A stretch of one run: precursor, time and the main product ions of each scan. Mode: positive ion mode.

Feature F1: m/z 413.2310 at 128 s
# m/e Intensity
97.0651 100
301.1311 83
332.0296 53
332.1186 55
333.0059 62
339.8362 85
352.9872 61
373.2927 66
395.3706 59
397.2815 59

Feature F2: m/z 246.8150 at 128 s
# m/e Intensity
129.9796 47
149.9086 42
166.9772 44
188.9120 72
188.9435 66
190.9338 100
192.9847 50
206.9140 49
206.9608 51
207.1625 71

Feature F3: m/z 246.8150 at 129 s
# m/e Intensity
159.9863 48
167.9186 50
169.1039 47
188.0252 66
188.9075 91
197.8704 62
206.1337 51
206.9183 100
209.1008 47
210.9898 55

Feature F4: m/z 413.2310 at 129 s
# m/e Intensity
163.1540 32
194.9513 29
239.8837 31
255.9959 31
301.1493 34
329.0034 35
331.9554 51
334.1708 32
335.1656 100
355.2393 38

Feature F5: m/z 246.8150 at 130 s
# m/e Intensity
136.1179 53
160.9879 67
165.1003 31
185.0930 34
188.0217 46
188.9070 100
201.0533 34
207.0362 35
208.0074 46
242.9960 42

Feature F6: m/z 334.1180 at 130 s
# m/e Intensity
208.0395 13
253.0776 14
254.8621 13
255.8737 24
275.9562 15
276.9667 100
277.9712 25
292.2597 16
293.1156 17
294.9796 16

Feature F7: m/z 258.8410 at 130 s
# m/e Intensity
132.9415 57
133.0032 100
137.9637 59
174.0210 61
178.9641 65
180.9779 60
203.0062 63
217.9876 60
220.1552 91
242.1730 60

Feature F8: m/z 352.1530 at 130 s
# m/e Intensity
155.9887 20
194.0800 43
210.8754 17
222.1039 44
254.8677 100
269.0847 23
270.8354 16
272.8719 33
311.0598 17
338.1824 16

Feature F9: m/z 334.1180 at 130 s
# m/e Intensity
226.8782 20
235.8654 20
251.0081 31
253.8643 34
254.8703 24
255.0733 29
256.0430 21
276.9659 100
277.9747 39
294.9821 30

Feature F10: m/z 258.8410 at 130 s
# m/e Intensity
96.9435 40
132.9993 53
137.9629 43
176.9245 42
178.9367 49
194.9376 53
217.9580 36
219.0575 100
220.1445 50
240.1004 52

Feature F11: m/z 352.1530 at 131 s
# m/e Intensity
194.0786 35
211.8788 12
222.0954 53
225.8540 13
230.8892 12
242.8323 16
254.8669 100
255.8682 21
311.1297 13
315.1960 14

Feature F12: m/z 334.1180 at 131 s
# m/e Intensity
217.8569 35
235.9438 39
236.9447 43
253.0928 34
253.8546 44
253.9520 61
254.8704 55
275.9581 51
276.9665 100
293.2270 57

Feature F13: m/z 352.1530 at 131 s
# m/e Intensity
164.8766 17
194.0783 31
196.0201 16
222.0979 100
253.0911 18
254.8667 74
255.8621 18
269.0793 17
308.1288 15
311.0856 16

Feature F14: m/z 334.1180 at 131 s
# m/e Intensity
235.9417 37
250.0172 32
251.0687 34
253.0864 31
253.1091 46
255.0665 32
275.9593 37
276.9671 87
294.9803 100
297.0997 30

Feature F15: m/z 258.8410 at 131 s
# m/e Intensity
95.0553 42
148.0704 58
148.9666 48
176.0174 42
176.9287 100
217.9592 59
219.1414 42
219.1521 66
225.8644 61
238.8891 58

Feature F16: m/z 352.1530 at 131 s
# m/e Intensity
164.8745 31
194.0782 38
195.0893 31
196.8613 21
222.0977 100
230.1407 20
254.8693 99
255.8683 29
272.8780 28
315.1607 18

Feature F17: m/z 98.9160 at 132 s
# m/e Intensity
54.9762 100
57.0281 73
64.0630 54
78.9731 59
96.0608 49

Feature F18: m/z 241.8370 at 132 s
# m/e Intensity
142.9020 61
159.0251 36
159.0462 29
168.0382 32
168.9725 43
170.0232 28
177.0335 52
183.9349 100
201.0385 62
203.0777 42

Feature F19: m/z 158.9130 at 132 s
# m/e Intensity
79.9581 27
104.0308 68
109.0136 42
115.0485 42
117.0706 33
117.9612 100
118.0030 70
118.0251 28
119.0922 70
157.0884 69

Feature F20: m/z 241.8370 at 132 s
# m/e Intensity
142.9094 69
159.0206 94
161.0503 26
162.9920 26
168.0262 100
177.0358 90
183.9361 84
184.8611 26
185.9313 44
203.0885 44

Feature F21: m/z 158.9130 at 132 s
# m/e Intensity
74.0939 64
97.9673 50
115.0559 73
117.0387 40
119.0842 100
120.0239 43
122.9647 82
138.9836 88
145.0626 70
145.1071 46

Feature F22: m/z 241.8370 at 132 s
# m/e Intensity
142.8671 29
142.9064 44
158.9890 27
159.0154 30
168.0327 59
183.9349 100
186.0409 53
199.9293 29
225.0689 30
226.1236 31

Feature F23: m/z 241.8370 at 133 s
# m/e Intensity
111.9634 30
115.9774 38
142.9004 67
142.9109 34
159.0272 42
168.0305 59
172.9384 41
177.0333 34
183.1188 42
183.9305 100

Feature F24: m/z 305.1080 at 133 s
# m/e Intensity
143.8583 32
172.8636 83
173.8702 72
217.8491 62
217.8617 71
219.8654 41
223.9027 100
225.8966 34
263.8652 46
265.1962 35

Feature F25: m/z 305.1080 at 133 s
# m/e Intensity
129.8801 55
129.9070 25
172.8648 80
173.8693 100
206.9210 29
217.8592 57
223.8600 38
223.9055 51
265.0494 25
288.0496 25

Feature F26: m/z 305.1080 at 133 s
# m/e Intensity
159.1228 27
172.8614 27
173.8697 100
181.9049 20
190.8659 20
208.8704 23
217.8570 86
224.8781 21
225.8958 24
265.0107 23

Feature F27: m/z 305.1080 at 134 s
# m/e Intensity
129.8804 47
156.8835 22
172.8619 53
173.8668 100
217.8595 79
223.9025 21
225.0495 38
263.1263 21
265.1931 25
280.0676 20

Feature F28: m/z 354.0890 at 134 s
# m/e Intensity
110.0488 24
130.1329 17
168.9978 19
194.0777 21
222.0975 89
254.8673 100
266.9955 18
274.0251 14
295.1187 14
341.0183 14

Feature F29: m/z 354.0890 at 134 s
# m/e Intensity
136.0633 18
194.0737 12
204.0851 12
222.0982 100
223.1050 20
239.0294 15
254.8699 60
255.8681 16
272.8790 12
314.0374 15

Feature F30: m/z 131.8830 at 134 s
# m/e Intensity
61.0097 27
74.0069 100
92.9654 56
94.9639 55
98.9545 29
103.0592 73
126.9496 29

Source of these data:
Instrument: Xevo TQ MS
Study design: Pure cultures of the hyperparasitic fungus Lecanicillium psalliotae were grown on different solid substrates (oats, brown rice, white rice, coffee) to compare their metabolite profiles. Runs include blanks and a pooled QC.
Run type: blank
Project: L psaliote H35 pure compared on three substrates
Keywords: Hyperparasite fungi
MassIVE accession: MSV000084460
